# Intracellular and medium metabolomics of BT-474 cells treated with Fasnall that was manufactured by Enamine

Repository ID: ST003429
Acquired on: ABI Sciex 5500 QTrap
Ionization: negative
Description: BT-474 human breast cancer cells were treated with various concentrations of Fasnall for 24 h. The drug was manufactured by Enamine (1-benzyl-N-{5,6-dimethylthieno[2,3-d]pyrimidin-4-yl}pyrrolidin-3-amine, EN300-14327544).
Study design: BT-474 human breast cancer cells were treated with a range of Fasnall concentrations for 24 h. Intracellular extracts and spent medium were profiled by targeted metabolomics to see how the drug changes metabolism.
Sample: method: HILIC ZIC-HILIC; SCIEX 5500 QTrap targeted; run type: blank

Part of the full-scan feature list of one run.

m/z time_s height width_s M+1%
269.249 48 2.0e3 8 -
253.217 48 2.4e3 10 -
227.202 54 2.7e3 13 -
227.202 81 6.3e3 19 -
255.230 84 3.3e4 16 -
253.217 85 5.4e3 10 -
269.249 87 4.3e3 13 -
253.217 116 1.5e3 11 -
93.035 121 4.0e2 12 -
78.960 132 3.1e2 5 -
78.960 138 1.6e2 13 -
73.030 171 3.4e5 16 -
93.035 171 8.0e2 7 -
88.052 172 5.2e4 5 -
71.014 173 4.4e4 4 -
87.009 173 2.7e4 5 -
59.014 184 6.9e5 120 -
44.998 215 7.6e5 120 -
78.960 215 3.1e2 5 -
87.009 239 4.9e2 7 -
87.009 245 3.3e2 6 -
78.960 251 2.5e2 3 -
78.960 253 1.6e2 18 -
147.045 256 4.3e2 10 -
408.011 258 1.3e2 30 -
78.960 262 2.5e2 4 -
147.045 268 2.9e2 5 -
78.960 277 3.1e2 6 -
78.960 288 3.1e2 9 -
78.960 299 2.5e2 7 -
408.011 299 1.3e2 13 -
88.040 302 1.1e4 105 -
78.960 305 3.7e2 5 -
78.960 312 4.1e2 5 -
78.960 326 4.1e2 10 -
78.960 337 3.7e2 6 -
78.960 348 4.0e2 5 -
128.035 362 3.3e2 7 -
120.012 364 1.8e4 5 -
88.040 371 6.5e3 7 -
102.056 378 5.4e3 7 -
128.035 378 7.6e2 7 -
88.040 380 6.2e3 5 -
78.960 381 3.1e2 10 -
79.957 385 2.0e3 6 -
88.040 386 7.7e3 4 -
78.960 388 3.1e2 11 -
128.035 394 6.6e2 9 -
71.014 401 5.2e4 5 -
88.040 401 7.0e3 15 -
128.035 406 6.6e2 6 -
99.009 407 8.6e3 15 -
88.040 407 5.9e3 4 -
74.007 407 6.3e2 7 -
73.033 409 4.8e4 17 -
71.014 411 4.9e4 7 -
120.012 412 2.3e3 7 -
88.040 413 5.7e3 3 -
71.014 420 4.3e4 5 -
102.056 421 3.4e3 5 -
120.012 423 2.9e3 4 -
71.014 425 4.8e4 6 -
120.012 427 3.1e3 10 -
71.014 429 4.6e4 5 -
74.007 431 7.2e2 7 -
71.014 433 4.5e4 4 -
120.012 434 2.1e4 6 -
71.014 436 4.2e4 3 -
71.014 442 3.5e4 5 -
87.009 443 2.7e3 46 -
74.007 446 8.1e2 17 -
115.004 448 1.5e4 61 -
120.012 458 1.1e3 7 -
71.014 463 5.4e4 46 -
408.011 463 1.3e2 6 -
88.040 472 7.5e3 50 -
408.011 509 8.0e1 19 -
71.014 510 5.2e4 30 -
408.011 540 8.0e1 15 -
111.009 590 1.4e4 146 -
173.009 644 3.1e3 154 -
131.083 767 8.4e3 27 -
156.078 769 6.5e2 27 -
156.078 834 1.4e2 5 -
156.078 841 1.3e2 2 -
156.078 851 1.4e2 4 -
156.078 896 8.8e1 5 -
156.078 900 1.3e2 1 -
156.078 903 9.2e1 1 -
156.078 907 9.2e1 2 -
156.078 911 9.6e1 4 -
156.078 929 1.0e2 2 -
156.078 938 1.2e2 4 -
156.078 945 9.2e1 1 -
156.078 968 9.2e1 2 -
156.078 980 1.0e2 2 -
156.078 1009 1.0e2 4 -
